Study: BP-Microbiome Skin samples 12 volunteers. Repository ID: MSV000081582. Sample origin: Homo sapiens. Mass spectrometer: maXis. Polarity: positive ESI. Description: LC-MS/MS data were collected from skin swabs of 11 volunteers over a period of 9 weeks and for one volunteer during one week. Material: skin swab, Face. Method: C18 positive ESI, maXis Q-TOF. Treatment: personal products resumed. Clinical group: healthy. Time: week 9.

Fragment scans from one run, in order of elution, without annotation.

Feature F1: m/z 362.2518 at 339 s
M/Z|I(rel)
95.083|39
97.099|38
107.083|63
123.119|56
135.119|43
147.079|53
157.088|48
163.072|48
169.185|52
217.191|56
223.126|40
235.207|43
251.145|39
255.232|57
325.175|50
327.276|41
341.131|48
344.315|40
345.232|100
352.695|44
360.144|71
360.310|44

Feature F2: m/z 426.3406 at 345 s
M/Z|I(rel)
89.058|49
113.056|42
121.069|51
125.096|49
133.086|100
140.065|54
187.102|54
193.135|53
197.123|52
215.199|50
224.968|58
244.107|50
280.173|43
282.140|59
322.253|45
389.274|41
391.241|44
392.185|44
409.315|62
410.395|43
411.225|48
411.814|48

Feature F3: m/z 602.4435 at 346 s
M/Z|I(rel)
80.055|46
87.056|34
95.050|42
102.067|51
155.106|34
157.090|33
167.076|40
193.157|40
204.046|40
228.169|44
241.113|39
251.165|34
255.156|38
307.014|38
315.134|43
329.167|59
337.237|40
369.711|34
427.973|41
443.216|44
585.287|41
602.443|100

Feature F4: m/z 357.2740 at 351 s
M/Z|I(rel)
99.076|40
114.101|54
121.103|44
129.065|38
130.048|100
133.098|33
139.079|61
153.097|50
163.021|68
193.014|34
213.138|33
215.137|41
225.203|46
228.921|34
267.054|37
290.289|49
293.209|46
298.255|48
305.244|41
325.240|71
340.237|43
341.254|46

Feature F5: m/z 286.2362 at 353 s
M/Z|I(rel)
91.054|27
104.969|31
117.089|22
135.110|43
136.965|53
137.095|100
149.131|37
153.055|53
155.111|37
187.129|44
197.092|33
197.137|37
211.114|43
216.933|41
217.197|42
223.206|36
233.224|37
251.197|41
251.902|26
269.225|42
271.231|46
282.196|40

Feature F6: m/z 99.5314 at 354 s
M/Z|I(rel)
88.022|77
92.958|16
96.048|4
97.027|100
98.030|35

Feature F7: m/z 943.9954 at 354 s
M/Z|I(rel)
89.059|35
133.084|29
177.105|28
178.112|28
203.101|30
221.129|42
223.126|34
227.132|36
280.190|36
327.204|30
392.244|29
408.199|28
503.352|29
533.301|28
541.324|38
599.144|29
651.198|35
718.790|40
813.498|34
911.728|33
916.868|31
943.993|100

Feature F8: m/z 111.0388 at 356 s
M/Z|I(rel)
86.982|83
87.002|76
88.026|100
97.027|76
99.015|85
111.042|80

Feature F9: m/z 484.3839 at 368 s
M/Z|I(rel)
83.083|32
105.069|29
107.086|35
115.037|29
133.096|42
137.130|31
140.070|35
163.079|43
177.112|45
189.161|42
221.155|41
236.146|46
313.376|37
365.134|66
423.335|32
429.327|32
440.258|32
467.360|60
470.302|33
482.272|33
482.333|31
484.380|100

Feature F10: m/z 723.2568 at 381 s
M/Z|I(rel)
161.092|17
168.111|18
170.109|21
193.118|17
205.083|18
221.129|18
253.102|18
256.157|19
259.166|18
365.135|25
379.241|15
379.264|14
381.109|100
381.333|16
382.115|17
429.220|16
541.319|15
670.407|16
689.420|15
708.546|16
720.432|15
721.458|22

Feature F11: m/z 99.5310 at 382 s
M/Z|I(rel)
81.017|50
99.530|100

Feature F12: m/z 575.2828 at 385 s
M/Z|I(rel)
91.913|6
105.034|7
109.063|6
123.083|6
133.087|14
146.141|6
163.145|6
176.154|6
179.108|7
208.104|6
223.164|7
239.080|8
280.199|7
288.145|6
317.216|6
333.207|6
363.169|6
373.289|6
389.693|6
455.332|9
495.333|8
575.281|100

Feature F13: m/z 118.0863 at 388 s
M/Z|I(rel)
118.086|100
118.424|6

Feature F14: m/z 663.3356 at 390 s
M/Z|I(rel)
99.080|6
111.114|7
180.141|5
183.102|6
185.133|5
239.088|9
313.266|6
335.042|6
344.913|5
358.167|6
365.145|5
381.208|6
389.160|5
455.347|6
497.317|5
543.386|15
544.386|6
562.393|7
575.261|6
605.403|5
660.454|7
663.335|100

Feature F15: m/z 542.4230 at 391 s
M/Z|I(rel)
133.100|35
143.093|36
159.112|41
193.093|41
205.117|35
207.124|41
214.172|31
224.133|31
227.167|47
243.235|35
249.143|30
280.146|53
281.129|31
295.217|35
323.262|35
433.369|34
459.130|36
487.334|33
525.393|30
539.364|49
540.334|40
542.425|100

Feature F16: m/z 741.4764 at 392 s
M/Z|I(rel)
89.058|25
99.078|30
113.132|25
131.075|36
133.087|70
177.113|25
221.138|28
239.157|29
264.141|34
275.207|25
317.960|24
353.214|23
371.237|25
373.203|24
422.934|24
447.318|29
627.485|31
644.494|72
644.573|25
645.497|100
727.381|25
738.500|26

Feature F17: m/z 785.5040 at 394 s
M/Z|I(rel)
124.078|46
133.089|47
177.112|84
187.113|42
203.141|38
208.104|49
254.173|38
254.249|44
265.169|48
329.210|44
340.010|42
348.741|38
352.225|49
364.200|39
458.304|46
505.584|57
529.360|58
541.273|42
672.504|54
688.530|100
689.524|86
736.459|51

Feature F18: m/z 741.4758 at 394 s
M/Z|I(rel)
89.058|31
95.050|38
123.079|36
124.093|41
132.986|37
133.086|37
177.115|35
194.128|34
217.121|32
219.094|32
235.073|35
283.182|35
328.212|38
365.267|42
383.202|35
395.250|37
402.169|43
407.416|44
488.025|36
567.208|35
644.490|100
649.446|41

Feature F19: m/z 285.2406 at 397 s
M/Z|I(rel)
97.101|63
139.081|78
169.092|57
171.114|88
175.155|81
193.196|28
196.180|73
211.178|61
211.201|82
216.919|98
224.169|66
226.931|34
231.173|58
237.160|66
247.914|100
251.235|51
255.976|70
256.186|9
266.255|67
269.215|45

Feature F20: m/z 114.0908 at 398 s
M/Z|I(rel)
114.093|100

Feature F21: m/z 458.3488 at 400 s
M/Z|I(rel)
147.082|60
159.117|34
167.058|35
190.165|41
195.101|46
209.120|43
209.154|34
247.202|59
275.276|32
291.229|40
315.189|38
325.225|43
327.236|46
336.248|32
345.238|35
398.307|34
400.106|43
418.221|37
423.310|35
441.320|100
442.328|57
444.950|34

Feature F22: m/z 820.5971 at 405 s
M/Z|I(rel)
102.063|22
113.130|20
115.071|27
117.094|30
133.086|61
153.095|20
177.112|50
201.123|18
219.120|18
238.143|17
257.247|19
273.147|21
293.239|21
327.207|17
395.357|22
515.281|17
592.336|17
593.372|19
596.330|20
775.404|19
803.656|17
820.598|100

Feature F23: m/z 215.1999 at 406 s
M/Z|I(rel)
97.064|82
101.059|100
102.059|79
103.077|82
109.096|85
121.098|73
129.124|24
167.053|81
182.119|99
199.115|73

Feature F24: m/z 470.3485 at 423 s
M/Z|I(rel)
102.065|42
133.091|100
143.107|44
177.089|39
183.210|56
188.100|38
202.142|37
205.052|40
246.202|40
255.229|51
283.223|39
315.290|40
362.235|40
370.739|61
428.391|40
451.294|57
451.324|51
453.313|47
461.836|38
462.329|47
464.312|53
467.307|38

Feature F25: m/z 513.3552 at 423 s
M/Z|I(rel)
87.041|31
117.091|28
140.067|41
141.071|35
149.061|29
151.111|29
157.110|32
205.123|45
217.156|36
264.177|29
269.088|31
307.258|28
309.212|29
312.298|27
329.202|27
391.269|28
397.274|30
472.802|39
505.867|32
510.349|41
511.334|54
513.360|100

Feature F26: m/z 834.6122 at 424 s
M/Z|I(rel)
89.061|52
89.076|21
113.132|25
118.093|20
127.145|23
133.086|60
167.140|21
177.114|25
178.118|21
183.211|21
217.138|23
221.141|45
227.242|21
251.026|21
299.179|20
311.229|21
376.326|25
436.329|23
515.273|36
571.601|23
623.383|23
834.612|100

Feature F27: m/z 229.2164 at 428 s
M/Z|I(rel)
83.085|37
94.074|32
101.061|49
117.084|47
131.101|36
142.950|36
145.953|38
149.056|40
153.127|43
167.104|54
175.113|40
196.111|15
229.220|100

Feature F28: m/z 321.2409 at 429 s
M/Z|I(rel)
142.169|36
145.080|35
149.136|47
161.112|4
162.136|24
177.166|40
185.109|26
210.785|26
277.213|26
283.741|9
284.257|19
285.176|32
300.184|46
303.181|37
305.254|15
311.755|41
319.149|32
319.227|47
321.241|100

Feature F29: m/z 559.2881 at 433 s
M/Z|I(rel)
167.112|3
187.160|3
195.057|2
213.091|2
227.171|3
244.172|3
265.106|2
279.086|3
316.990|2
324.255|4
380.336|2
392.288|3
439.337|9
440.344|3
441.360|3
455.339|3
479.328|3
530.660|3
532.705|2
534.142|2
557.353|3
559.291|100

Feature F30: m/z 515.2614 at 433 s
M/Z|I(rel)
97.103|11
99.082|8
139.076|7
179.180|6
198.098|6
267.162|9
285.182|12
286.177|6
289.148|9
303.190|11
304.192|7
305.222|10
321.233|7
327.197|6
327.225|6
397.272|6
435.369|11
440.316|6
495.376|19
505.459|6
513.354|13
515.264|100

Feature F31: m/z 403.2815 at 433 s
M/Z|I(rel)
107.088|14
109.101|22
131.069|17
141.095|13
144.975|18
192.939|18
211.198|18
250.255|16
255.229|14
269.101|14
276.707|20
293.158|15
299.254|14
303.186|37
319.255|18
323.124|15
355.029|15
380.320|17
385.342|14
401.081|14
401.301|15
403.283|100

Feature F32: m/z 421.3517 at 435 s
M/Z|I(rel)
89.062|77
133.087|97
135.110|36
147.118|38
151.116|36
163.115|38
177.114|57
187.162|35
209.189|38
211.149|42
227.240|42
236.209|35
239.151|81
241.190|48
255.231|100
256.234|44
271.268|36
307.084|38
309.297|45
323.253|38
407.337|56
421.356|56

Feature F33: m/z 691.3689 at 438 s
M/Z|I(rel)
163.114|7
183.102|8
188.096|8
203.070|6
239.092|10
265.153|8
309.244|7
317.170|8
335.256|8
337.107|8
347.253|12
351.267|10
355.272|7
365.271|8
380.181|10
393.281|8
439.203|9
456.174|8
571.415|12
587.417|7
688.847|10
691.366|100

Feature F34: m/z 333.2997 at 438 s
M/Z|I(rel)
89.073|40
109.098|36
128.152|29
133.086|44
149.060|100
149.136|45
150.068|55
151.102|48
173.151|44
221.217|35
230.128|37
239.240|54
241.978|40
255.226|36
297.314|32
309.132|35
314.274|48
315.131|28
315.275|29
317.021|38
331.304|48
333.304|74

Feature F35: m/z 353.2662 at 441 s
M/Z|I(rel)
99.060|41
124.118|45
131.090|35
137.065|37
149.141|41
151.099|40
175.110|38
191.102|45
245.214|30
245.235|34
261.171|34
263.260|28
265.202|29
296.328|34
311.138|48
314.298|32
321.347|34
329.168|58
335.265|31
338.348|30
351.230|40
353.270|100

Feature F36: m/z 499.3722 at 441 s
M/Z|I(rel)
89.058|33
97.064|31
107.079|42
133.087|69
172.117|30
188.101|33
199.126|36
240.123|31
243.155|31
249.196|30
276.155|42
285.267|32
327.210|42
361.724|39
373.224|43
384.240|51
469.371|35
481.857|33
490.858|67
491.355|65
491.857|63
497.358|100

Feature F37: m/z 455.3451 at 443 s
M/Z|I(rel)
89.059|47
133.085|73
143.088|44
144.077|45
170.156|49
177.109|46
199.124|100
221.139|50
232.133|53
243.155|45
246.156|54
252.161|50
318.195|44
328.259|47
334.192|46
340.207|82
348.737|57
351.202|56
372.200|44
381.322|50
433.329|46
446.831|80

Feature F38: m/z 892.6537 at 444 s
M/Z|I(rel)
99.045|18
113.052|17
133.090|38
245.133|19
260.118|20
275.168|24
285.298|19
305.216|18
313.281|23
438.966|19
465.338|20
485.320|20
677.406|22
679.421|21
707.288|19
785.546|18
820.027|28
837.539|18
875.591|17
875.628|21
889.590|23
892.656|100

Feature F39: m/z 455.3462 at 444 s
M/Z|I(rel)
85.032|61
89.060|68
111.070|63
111.116|54
115.095|57
140.067|64
159.117|51
193.163|60
199.121|64
244.160|80
284.177|55
288.817|51
313.182|60
340.204|100
349.210|67
351.199|55
398.339|56
405.333|62
423.323|53
446.824|94
447.348|52
455.340|89

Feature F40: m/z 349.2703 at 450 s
M/Z|I(rel)
85.097|44
93.074|49
95.083|95
143.986|45
151.094|40
151.111|48
159.115|40
173.135|53
187.165|52
224.065|39
239.239|37
240.006|39
273.229|43
274.110|51
275.095|37
302.219|45
311.219|50
313.277|47
329.210|39
331.280|36
332.298|49
349.270|100

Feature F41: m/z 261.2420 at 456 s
M/Z|I(rel)
87.041|28
93.068|36
95.085|30
103.075|39
107.090|40
111.120|48
117.091|29
121.104|51
139.114|33
179.100|9
179.180|31
207.101|23
243.155|24
243.232|86
244.238|42
245.130|43
246.115|18
261.245|100

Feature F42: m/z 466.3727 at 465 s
M/Z|I(rel)
113.128|36
133.082|33
135.131|51
140.066|54
151.092|32
177.113|36
202.164|36
205.113|43
225.021|34
227.128|33
239.148|100
272.201|41
282.236|40
303.191|51
406.342|33
410.302|43
421.352|62
422.351|34
443.048|28
448.357|34
449.374|43
466.368|56

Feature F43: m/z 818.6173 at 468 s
M/Z|I(rel)
89.061|31
91.054|40
133.084|44
135.098|31
213.033|34
223.133|31
302.022|37
303.153|36
319.152|36
345.279|31
347.258|31
391.269|33
434.272|40
437.310|47
630.546|39
644.303|32
712.260|34
757.485|51
767.575|33
786.576|37
814.581|32
818.629|100

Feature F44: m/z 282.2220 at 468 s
M/Z|I(rel)
93.070|16
94.064|11
109.103|11
110.994|9
113.137|9
123.119|11
143.107|13
149.024|12
150.135|7
171.093|9
199.188|11
201.077|13
210.130|14
211.134|9
252.764|1
263.240|11
264.241|8
279.129|3
282.222|100

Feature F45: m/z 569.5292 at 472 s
M/Z|I(rel)
107.061|10
109.063|8
117.076|10
131.088|11
167.105|8
182.087|8
237.221|8
273.094|9
295.696|12
310.826|8
317.241|11
321.241|8
331.218|20
331.308|12
332.211|8
468.838|10
540.487|9
552.332|9
552.433|9
554.198|8
567.378|10
569.530|100

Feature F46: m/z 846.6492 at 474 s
M/Z|I(rel)
111.082|37
115.116|39
117.093|36
173.154|85
231.190|46
286.831|38
291.238|35
367.292|38
427.353|37
468.309|39
469.333|39
475.369|36
481.251|36
590.408|37
593.373|36
721.613|45
789.560|40
829.452|37
829.610|60
843.517|41
844.593|40
846.657|100

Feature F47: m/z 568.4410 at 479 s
M/Z|I(rel)
95.087|27
97.097|34
112.086|31
139.149|27
142.176|28
142.938|30
153.127|29
159.115|31
195.174|43
221.197|28
223.212|31
227.204|32
247.242|47
265.246|78
266.254|67
283.265|32
286.279|31
412.214|31
529.492|32
532.499|31
551.455|41
568.438|100

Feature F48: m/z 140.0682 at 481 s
M/Z|I(rel)
121.030|45
123.114|31
140.069|100

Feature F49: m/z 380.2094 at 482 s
M/Z|I(rel)
105.075|35
161.138|39
166.137|33
170.999|40
174.992|33
179.088|29
180.040|32
183.033|35
185.047|35
189.002|100
191.001|36
193.926|32
205.016|30
209.011|45
239.055|30
268.863|28
302.012|35
357.194|60
359.181|29
362.334|31
363.307|29
365.286|42

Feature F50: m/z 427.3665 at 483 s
M/Z|I(rel)
95.085|27
109.101|24
110.094|22
121.102|19
137.138|21
141.092|17
153.102|33
155.153|27
156.090|18
165.165|18
176.151|18
187.143|21
189.169|22
191.183|24
207.007|18
231.203|18
255.207|19
274.248|19
344.220|18
367.337|31
368.351|17
427.367|100

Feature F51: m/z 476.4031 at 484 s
M/Z|I(rel)
97.101|40
101.075|39
105.073|36
109.103|43
110.106|57
119.087|45
121.105|38
139.121|41
149.022|41
151.143|36
173.139|48
178.163|45
241.218|39
302.219|37
309.290|100
309.324|56
313.252|37
347.284|38
349.272|39
357.340|36
395.313|37
423.356|53

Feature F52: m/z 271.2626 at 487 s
M/Z|I(rel)
81.070|76
83.049|40
95.081|63
97.096|66
101.057|85
103.073|66
109.101|44
117.093|76
137.135|85
150.067|65
160.963|53
191.167|56
195.135|96
203.030|87
209.186|84
210.003|69
215.113|88
226.063|49
255.232|100
256.797|34
262.908|66
267.271|74

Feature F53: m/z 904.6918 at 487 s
M/Z|I(rel)
115.112|71
159.138|18
173.155|38
175.134|17
191.167|17
231.191|17
239.141|19
271.169|19
309.275|19
347.184|21
351.166|17
450.326|22
451.250|20
463.104|19
482.368|20
583.348|21
647.445|17
701.273|20
837.250|17
858.540|20
900.586|25
904.684|100

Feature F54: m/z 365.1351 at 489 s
M/Z|I(rel)
90.974|31
91.072|38
125.132|28
132.839|5
181.068|42
243.098|37
250.840|5
253.083|18
254.077|38
282.908|5
334.326|59
347.287|28
363.279|37
365.133|100

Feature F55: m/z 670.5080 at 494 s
M/Z|I(rel)
97.104|23
133.089|28
145.124|22
161.069|28
173.018|30
184.885|30
186.125|28
233.179|28
273.193|22
282.197|22
283.152|25
310.203|23
312.876|24
326.859|23
364.876|25
443.367|22
609.406|24
633.340|23
651.453|23
667.977|28
668.418|34
670.506|100

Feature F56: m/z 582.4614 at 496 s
M/Z|I(rel)
85.971|22
97.062|20
104.006|20
133.081|20
134.086|25
151.111|20
162.907|19
163.110|22
177.089|18
183.067|19
203.181|20
207.101|21
209.123|19
216.134|18
303.177|21
314.211|21
315.290|19
341.930|19
563.342|18
573.952|19
579.930|24
582.462|100

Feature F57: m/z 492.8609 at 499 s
M/Z|I(rel)
81.030|56
107.084|48
115.113|93
116.115|55
118.098|68
133.107|55
165.162|49
167.068|50
173.153|100
175.133|91
211.077|56
214.159|74
215.142|59
222.017|52
231.194|51
233.008|53
234.181|55
243.176|55
252.183|50
301.221|50
377.307|50
405.809|50

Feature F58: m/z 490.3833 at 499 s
M/Z|I(rel)
108.085|76
115.111|100
117.091|70
161.138|56
162.909|53
173.150|56
175.153|52
176.114|50
178.175|48
179.883|52
201.112|57
231.194|64
241.203|48
272.208|70
307.269|50
351.215|59
363.007|52
370.185|55
424.333|52
471.333|55
487.305|49
488.320|79

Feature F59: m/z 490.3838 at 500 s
M/Z|I(rel)
81.032|56
90.976|59
115.111|84
117.089|54
145.121|63
158.089|58
159.140|52
161.135|58
173.150|64
175.133|54
199.132|64
201.109|54
214.158|100
231.243|62
263.744|55
399.817|55
429.299|65
457.369|58
473.351|69
482.377|61
486.529|73
488.250|75

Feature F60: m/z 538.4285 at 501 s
M/Z|I(rel)
89.054|51
93.072|44
130.095|48
184.882|43
196.125|43
209.109|42
246.062|36
258.233|49
264.270|49
265.160|43
270.835|63
281.229|37
287.983|54
306.847|38
329.304|44
352.199|43
398.708|38
470.419|49
522.232|44
527.994|37
536.363|44
538.427|100
